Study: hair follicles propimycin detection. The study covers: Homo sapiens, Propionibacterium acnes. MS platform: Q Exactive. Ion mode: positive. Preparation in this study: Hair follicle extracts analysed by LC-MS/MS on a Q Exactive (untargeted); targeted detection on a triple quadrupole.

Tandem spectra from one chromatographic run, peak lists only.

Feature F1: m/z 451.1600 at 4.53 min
83.0492 : 27, 117.0099 : 24, 119.0868 : 10, 147.0222 : 11, 165.0311 : 33, 175.0155 : 43, 231.0783 : 13, 275.0674 : 18, 321.0289 : 14, 331.1299 : 100, 332.1341 : 21, 377.0912 : 35, 378.1022 : 10, 387.1939 : 32, 395.1085 : 55, 395.1722 : 13, 396.1072 : 13, 433.1530 : 31

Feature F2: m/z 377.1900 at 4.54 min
93.0703 : 65, 95.0860 : 100, 109.1018 : 57, 116.9120 : 54, 119.0866 : 81, 120.0909 : 60, 121.1023 : 80, 133.0655 : 59, 259.1725 : 94, 267.1991 : 75, 313.2085 : 62

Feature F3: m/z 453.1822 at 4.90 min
85.1020 : 1, 205.0260 : 1, 293.1332 : 2, 313.2726 : 3, 319.1160 : 4, 411.1909 : 21, 412.1941 : 10, 413.2025 : 1, 413.2723 : 1, 453.1881 : 100

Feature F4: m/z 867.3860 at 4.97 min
437.1933 : 95, 438.1968 : 26, 453.1793 : 100, 454.1828 : 32, 455.1678 : 7

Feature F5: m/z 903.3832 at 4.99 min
283.0101 : 11, 437.1931 : 5, 457.1513 : 4, 489.1777 : 100, 490.1808 : 24

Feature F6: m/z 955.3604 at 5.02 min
283.0106 : 10, 457.1623 : 4, 489.1101 : 4, 489.1776 : 100, 490.1808 : 24

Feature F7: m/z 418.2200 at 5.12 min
119.0855 : 100, 120.0888 : 69, 121.0922 : 19, 135.0804 : 5, 136.0837 : 3, 286.1021 : 4

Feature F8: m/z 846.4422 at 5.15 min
107.0854 : 5, 119.0854 : 100, 120.0887 : 9, 129.0545 : 3, 135.0803 : 30, 281.1376 : 5, 415.2112 : 16, 416.2147 : 4

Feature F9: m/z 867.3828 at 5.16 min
437.1933 : 100, 438.1966 : 29, 453.1785 : 59, 454.1819 : 17, 455.1792 : 3

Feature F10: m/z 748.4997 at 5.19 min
90.0550 : 7, 184.0733 : 5, 280.2629 : 4, 298.2733 : 8, 316.2843 : 35, 317.2877 : 8, 334.2948 : 100, 335.2981 : 22

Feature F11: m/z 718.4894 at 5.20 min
268.2630 : 16, 269.2665 : 3, 286.2734 : 18, 287.2767 : 4, 304.2838 : 100, 305.2871 : 21

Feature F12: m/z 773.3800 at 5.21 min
83.0493 : 8, 101.0597 : 4, 175.0154 : 34, 184.0733 : 13, 231.0781 : 7, 275.0674 : 13, 331.1301 : 100, 332.1335 : 18, 387.1931 : 48, 388.1965 : 11

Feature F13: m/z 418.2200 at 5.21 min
119.0855 : 100, 120.0887 : 71, 121.0920 : 20, 135.0802 : 4

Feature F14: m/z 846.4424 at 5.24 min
107.0855 : 5, 119.0855 : 100, 120.0887 : 9, 129.0545 : 3, 135.0803 : 30, 281.1377 : 5, 415.2113 : 17, 416.2147 : 5

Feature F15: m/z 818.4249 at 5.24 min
107.0855 : 4, 119.0855 : 100, 120.0888 : 10, 129.0544 : 3, 135.0803 : 29, 281.1377 : 5, 331.1301 : 7, 387.1931 : 7, 415.2113 : 17, 416.2148 : 5

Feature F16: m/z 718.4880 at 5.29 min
256.2631 : 9, 268.2630 : 8, 286.2734 : 11, 304.2838 : 100, 305.2871 : 20

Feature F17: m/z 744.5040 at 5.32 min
81.0699 : 3, 95.0855 : 4, 119.0855 : 22, 135.0803 : 4, 228.2319 : 4, 264.2681 : 15, 274.2524 : 3, 276.2677 : 4, 292.2628 : 7, 294.2784 : 100, 295.2823 : 21, 312.2888 : 18, 313.2925 : 5, 330.2998 : 19, 331.3029 : 4

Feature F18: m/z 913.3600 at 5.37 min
98.9764 : 7, 116.9858 : 8, 143.0015 : 20, 161.0121 : 18, 185.0120 : 17, 203.0257 : 8, 251.0588 : 13, 259.0642 : 5, 277.0742 : 14, 295.0848 : 6, 365.0910 : 9, 453.1579 : 17, 454.1621 : 5, 471.1690 : 30, 472.1723 : 8, 499.0963 : 4, 499.1636 : 100, 500.1672 : 27

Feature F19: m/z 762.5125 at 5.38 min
90.0550 : 6, 119.0857 : 3, 294.2786 : 4, 312.2890 : 8, 330.2999 : 34, 331.3030 : 8, 348.3109 : 100, 349.3143 : 21

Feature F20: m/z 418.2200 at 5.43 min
119.0855 : 100, 120.0888 : 69, 121.0921 : 18, 135.0803 : 4

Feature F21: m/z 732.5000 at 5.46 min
282.2785 : 17, 283.2822 : 4, 300.2888 : 19, 301.2923 : 4, 318.2998 : 100, 319.3031 : 22

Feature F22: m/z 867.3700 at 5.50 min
437.1932 : 18, 438.1972 : 8, 451.2107 : 6, 452.2129 : 8, 453.1667 : 100, 454.1702 : 29, 455.1791 : 8

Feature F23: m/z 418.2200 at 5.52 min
91.0541 : 3, 119.0855 : 100, 120.0888 : 69, 121.0921 : 18, 133.0647 : 3, 135.0802 : 4

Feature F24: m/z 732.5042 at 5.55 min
282.2785 : 16, 283.2817 : 3, 300.2888 : 19, 301.2920 : 4, 318.2998 : 100, 319.3032 : 21

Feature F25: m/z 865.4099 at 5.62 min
437.1932 : 13, 438.1962 : 3, 451.1498 : 4, 451.2092 : 100, 452.2126 : 29, 453.1758 : 7

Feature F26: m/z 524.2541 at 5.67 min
83.0493 : 6, 117.0099 : 7, 165.0311 : 12, 175.0154 : 10, 275.0674 : 6, 321.0284 : 5, 331.1299 : 48, 332.1333 : 10, 339.0387 : 4, 377.0912 : 16, 387.1929 : 19, 388.1966 : 5, 395.1018 : 30, 396.1053 : 5, 433.1536 : 17, 434.1579 : 5, 451.1643 : 100, 452.1676 : 27

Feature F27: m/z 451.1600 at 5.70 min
83.0492 : 28, 117.0099 : 25, 147.0205 : 11, 165.0311 : 37, 175.0154 : 44, 181.0260 : 11, 231.0780 : 11, 275.0674 : 18, 321.0284 : 12, 331.1299 : 100, 332.1333 : 20, 339.0394 : 10, 377.0913 : 34, 387.1929 : 30, 395.1018 : 60, 396.1049 : 13, 433.1537 : 30, 451.1632 : 50

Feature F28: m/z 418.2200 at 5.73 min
119.0855 : 100, 120.0888 : 70, 121.0921 : 18, 133.0647 : 4, 134.0680 : 3, 135.0802 : 5, 136.0837 : 3

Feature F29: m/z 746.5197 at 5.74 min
184.0732 : 7, 296.2939 : 18, 297.2978 : 4, 314.3044 : 21, 315.3083 : 4, 332.3154 : 100, 333.3187 : 24

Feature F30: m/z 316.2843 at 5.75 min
75.0635 : 50, 81.0700 : 27, 83.0855 : 24, 86.0601 : 21, 88.0757 : 18, 95.0854 : 35, 106.0862 : 26, 109.1012 : 19, 252.2723 : 20, 256.2631 : 19, 264.2682 : 16, 268.2629 : 63, 270.2786 : 21, 280.2626 : 44, 282.2785 : 100, 286.2732 : 24, 298.2735 : 38, 300.2888 : 100

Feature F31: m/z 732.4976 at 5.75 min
85.1012 : 4, 89.0598 : 3, 119.0855 : 4, 282.2786 : 18, 283.2823 : 4, 300.2888 : 19, 301.2929 : 5, 316.2843 : 10, 317.2869 : 8, 318.2649 : 4, 318.2998 : 100, 319.3033 : 23, 437.1924 : 9, 591.5731 : 7, 592.5718 : 4

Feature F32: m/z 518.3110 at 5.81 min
107.0855 : 4, 119.0855 : 100, 120.0888 : 10, 129.0545 : 5, 133.0647 : 5, 135.0803 : 23, 147.0652 : 3, 165.0758 : 5, 281.1378 : 4, 415.2115 : 7

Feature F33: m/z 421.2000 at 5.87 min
83.0492 : 5, 119.0258 : 6, 175.0153 : 16, 293.0332 : 26, 349.0966 : 94, 350.1000 : 10, 405.1590 : 27, 406.1625 : 4, 421.1983 : 100

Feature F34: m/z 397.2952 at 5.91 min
83.0492 : 3, 119.0855 : 100, 120.0888 : 3, 128.1069 : 9, 184.0734 : 4, 235.1481 : 6, 296.2940 : 15, 343.1305 : 6, 397.2997 : 47

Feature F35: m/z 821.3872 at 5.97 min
407.1828 : 39, 408.1861 : 11, 437.1933 : 100, 438.1967 : 28

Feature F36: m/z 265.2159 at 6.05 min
81.0700 : 92, 83.0856 : 34, 93.0699 : 44, 95.0855 : 100, 97.1011 : 26, 99.0804 : 52, 107.0854 : 48, 109.1012 : 64, 119.0854 : 29, 121.1011 : 48, 123.1168 : 37, 133.0647 : 25, 133.1011 : 35, 135.1166 : 35, 147.1168 : 27, 149.1325 : 40, 229.1951 : 34, 247.2054 : 40

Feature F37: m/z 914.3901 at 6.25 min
83.0492 : 24, 97.0049 : 7, 117.0099 : 68, 147.0204 : 22, 149.0360 : 6, 159.0207 : 3, 165.0311 : 34, 179.0466 : 6, 210.9919 : 3, 213.0075 : 10, 243.0180 : 100, 244.0215 : 7, 361.0964 : 8, 417.1589 : 15, 418.1617 : 3, 449.1849 : 93, 450.1883 : 23

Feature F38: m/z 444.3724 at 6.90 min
85.0285 : 100, 86.0318 : 5, 103.0389 : 4, 144.1019 : 5, 145.0494 : 8, 279.2313 : 11, 444.3674 : 45

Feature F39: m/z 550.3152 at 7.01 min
119.0855 : 100, 120.0888 : 10, 129.0545 : 3, 133.0647 : 14, 135.0804 : 8, 142.9385 : 5, 237.1637 : 12

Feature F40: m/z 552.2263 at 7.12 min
142.9386 : 15, 455.1360 : 100, 456.1393 : 27, 473.1463 : 11, 474.1500 : 3, 496.1622 : 4

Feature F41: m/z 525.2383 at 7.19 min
89.0598 : 7, 95.0856 : 3, 133.0859 : 4, 269.2473 : 100, 270.2506 : 36, 271.2563 : 4, 525.2377 : 29

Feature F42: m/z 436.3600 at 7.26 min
85.0285 : 18, 95.0855 : 4, 269.2472 : 100, 270.2505 : 22, 379.2844 : 4

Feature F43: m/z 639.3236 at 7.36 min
83.0493 : 23, 117.0100 : 30, 147.0205 : 12, 175.0155 : 36, 181.0260 : 27, 219.1745 : 36, 275.0675 : 12, 321.0284 : 14, 331.1302 : 100, 332.1336 : 18, 369.1826 : 18, 377.0915 : 32, 387.1933 : 43, 388.1966 : 10, 433.1539 : 80, 434.1572 : 20, 583.2573 : 10, 639.3189 : 29

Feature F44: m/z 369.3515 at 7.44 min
81.0700 : 62, 83.0856 : 32, 95.0855 : 69, 97.1012 : 25, 105.0699 : 22, 107.0855 : 26, 109.1012 : 69, 119.0855 : 28, 121.1011 : 31, 123.1167 : 29, 133.1011 : 28, 135.1167 : 61, 147.1168 : 100, 149.1325 : 30, 161.1325 : 80, 175.1481 : 39, 189.1637 : 21, 215.1795 : 25

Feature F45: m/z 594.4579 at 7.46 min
89.0597 : 10, 95.0855 : 3, 121.1011 : 3, 133.0859 : 7, 295.2624 : 100, 296.2657 : 23

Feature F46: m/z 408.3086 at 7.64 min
81.0186 : 100, 94.0263 : 43, 108.0419 : 10, 122.0575 : 8, 136.0732 : 11, 150.0889 : 16, 164.1046 : 16, 178.1201 : 18, 192.1358 : 12, 206.1515 : 14, 221.1750 : 22, 236.1620 : 12, 248.1617 : 7, 250.1775 : 90, 251.1808 : 16, 266.1723 : 27, 284.2659 : 14, 406.2931 : 5

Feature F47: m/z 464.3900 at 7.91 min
81.0700 : 3, 85.0285 : 11, 95.0855 : 4, 297.2781 : 100, 298.2814 : 26

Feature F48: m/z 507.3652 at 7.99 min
297.2780 : 100, 298.2813 : 11, 507.3652 : 51

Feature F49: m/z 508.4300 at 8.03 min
89.0597 : 4, 297.2781 : 100, 298.2814 : 25

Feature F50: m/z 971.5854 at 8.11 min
219.1743 : 3, 259.1688 : 4, 260.1727 : 2, 301.1772 : 3, 369.2036 : 6, 385.1990 : 5, 443.2406 : 6, 444.2444 : 2, 459.2350 : 2, 489.2452 : 2, 529.2770 : 9, 530.2805 : 3, 693.3968 : 9, 694.4012 : 5, 719.4140 : 4, 720.4208 : 2, 915.5156 : 2, 971.5854 : 100

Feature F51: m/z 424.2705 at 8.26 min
81.0700 : 3, 95.0855 : 3, 109.1012 : 4, 116.0528 : 11, 172.1154 : 11, 203.1430 : 5, 206.1031 : 51, 207.1061 : 6, 219.1744 : 100, 220.1777 : 18

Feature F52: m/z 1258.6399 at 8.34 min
159.0803 : 6, 215.1429 : 10, 223.0517 : 53, 224.0550 : 5, 241.0621 : 9, 271.2049 : 17, 279.1136 : 27, 297.1240 : 5, 335.1763 : 15, 397.0597 : 7, 433.1531 : 6, 453.1222 : 21, 509.1846 : 41, 510.1882 : 10, 565.2473 : 27, 566.2507 : 8, 621.3099 : 100, 622.3130 : 33

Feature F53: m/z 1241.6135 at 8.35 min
83.0492 : 6, 147.1166 : 16, 215.1429 : 10, 223.0518 : 46, 241.0621 : 8, 244.9970 : 11, 271.2049 : 12, 279.1136 : 21, 321.0280 : 6, 335.1763 : 9, 377.0909 : 7, 433.1534 : 22, 453.1221 : 15, 509.1847 : 28, 510.1878 : 7, 565.2474 : 11, 621.3099 : 100, 622.3131 : 34

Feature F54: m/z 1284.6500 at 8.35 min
147.1167 : 4, 215.1431 : 4, 223.0518 : 13, 271.2051 : 6, 279.1138 : 9, 335.1766 : 6, 433.1534 : 9, 453.1224 : 8, 509.1849 : 19, 510.1883 : 5, 565.2474 : 10, 621.3102 : 100, 622.3134 : 34, 623.3163 : 3

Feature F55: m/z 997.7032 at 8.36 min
997.7007 : 100

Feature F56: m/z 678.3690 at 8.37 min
159.0805 : 8, 190.1254 : 8, 215.1431 : 17, 223.0519 : 85, 241.0625 : 15, 271.2053 : 29, 279.1139 : 53, 297.1296 : 7, 335.1765 : 29, 397.0603 : 13, 433.1536 : 8, 453.1227 : 44, 504.4046 : 21, 505.4044 : 12, 509.1851 : 100, 565.2473 : 40, 581.2426 : 8, 621.3104 : 71

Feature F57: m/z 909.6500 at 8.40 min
909.6485 : 100

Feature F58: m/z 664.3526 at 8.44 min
147.1167 : 10, 215.1432 : 7, 223.0520 : 33, 224.0554 : 5, 241.0622 : 5, 244.9973 : 6, 271.2052 : 10, 279.1139 : 17, 335.1766 : 10, 433.1537 : 17, 453.1224 : 14, 509.1851 : 28, 510.1883 : 11, 565.2480 : 13, 566.2509 : 6, 621.3104 : 100, 622.3138 : 45, 623.3163 : 6

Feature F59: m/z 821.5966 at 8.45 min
821.5961 : 100

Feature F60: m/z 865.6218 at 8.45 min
124.0868 : 1, 184.0734 : 1, 219.1779 : 1, 865.6221 : 100

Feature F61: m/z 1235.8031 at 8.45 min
615.4958 : 42, 616.4990 : 17, 643.2922 : 100, 644.2953 : 33, 645.2977 : 4

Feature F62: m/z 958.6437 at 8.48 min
147.1167 : 8, 159.0804 : 7, 215.1430 : 12, 223.0518 : 54, 224.0551 : 6, 241.0622 : 9, 271.2050 : 17, 279.1138 : 27, 335.1765 : 18, 397.0592 : 7, 433.1537 : 12, 453.1224 : 21, 509.1849 : 52, 510.1883 : 14, 565.2474 : 24, 566.2512 : 7, 621.3101 : 100, 622.3134 : 37

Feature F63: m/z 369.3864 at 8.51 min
86.0952 : 3, 95.0842 : 5, 109.0998 : 4, 147.1170 : 4, 324.3257 : 100, 325.3292 : 28, 369.3846 : 74

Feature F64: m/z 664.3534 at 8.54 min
147.1168 : 10, 215.1431 : 6, 223.0520 : 32, 241.0625 : 5, 244.9974 : 6, 271.2052 : 9, 279.1140 : 16, 283.2628 : 5, 335.1767 : 8, 433.1538 : 17, 453.1225 : 13, 509.1851 : 29, 510.1882 : 9, 565.2473 : 12, 566.2518 : 5, 621.3104 : 100, 622.3137 : 46, 623.3167 : 5

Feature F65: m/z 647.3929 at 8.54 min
119.0856 : 2, 263.1279 : 1, 264.2686 : 1, 394.4041 : 2, 412.4144 : 1, 419.1819 : 1, 513.3191 : 1, 647.3931 : 100

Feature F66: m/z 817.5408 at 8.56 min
89.0597 : 3, 163.1118 : 14, 179.1066 : 17, 184.0733 : 8, 217.1589 : 10, 219.1745 : 100, 220.1778 : 17, 260.1642 : 7, 346.1761 : 8

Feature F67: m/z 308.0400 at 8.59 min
116.0528 : 5, 162.0410 : 4, 170.0998 : 11, 172.1153 : 8, 180.0444 : 17, 195.9851 : 5, 204.0875 : 74, 205.0906 : 8, 234.0371 : 5, 242.9807 : 13, 244.9784 : 4, 252.0472 : 4, 255.9885 : 11, 284.0192 : 15, 285.0270 : 100, 286.0314 : 14, 287.0249 : 37, 308.0426 : 12

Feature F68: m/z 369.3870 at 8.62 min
81.0681 : 3, 95.0836 : 5, 109.0992 : 5, 147.1147 : 5, 161.1323 : 4, 324.3257 : 100, 325.3292 : 26, 369.3850 : 69

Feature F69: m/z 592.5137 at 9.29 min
81.0681 : 3, 95.0835 : 4, 381.3726 : 100, 382.3761 : 31

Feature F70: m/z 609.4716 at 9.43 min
81.0701 : 1, 83.0864 : 1, 95.0856 : 1, 97.1021 : 1, 107.0866 : 1, 109.1024 : 1, 135.1189 : 1, 283.2633 : 1, 299.2625 : 1, 327.2337 : 1, 609.4709 : 100

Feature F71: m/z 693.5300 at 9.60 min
89.0598 : 2, 133.0860 : 2, 281.2484 : 1, 395.3887 : 36, 396.3917 : 5, 693.5281 : 100

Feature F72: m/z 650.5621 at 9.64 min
89.0598 : 6, 133.0860 : 3, 395.3886 : 100, 396.3919 : 32

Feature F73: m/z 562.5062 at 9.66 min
95.0856 : 3, 264.2684 : 14, 280.2631 : 8, 308.2942 : 5, 395.3886 : 100, 396.3919 : 35, 397.3952 : 3

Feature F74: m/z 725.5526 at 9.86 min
81.0708 : 1, 85.0769 : 1, 95.0855 : 2, 109.1023 : 1, 119.0856 : 2, 497.3560 : 1, 725.5541 : 100

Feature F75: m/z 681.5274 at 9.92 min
453.3174 : 1, 681.5281 : 100

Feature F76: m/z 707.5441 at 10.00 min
327.0776 : 1, 383.1408 : 3, 384.1450 : 1, 409.4043 : 2, 439.2034 : 5, 440.2068 : 3, 495.2658 : 7, 496.2691 : 5, 497.2728 : 1, 551.3287 : 3, 552.3318 : 2, 607.3922 : 3, 608.3945 : 3, 609.3997 : 1, 663.4541 : 2, 664.4580 : 2, 665.4629 : 1, 707.5438 : 100
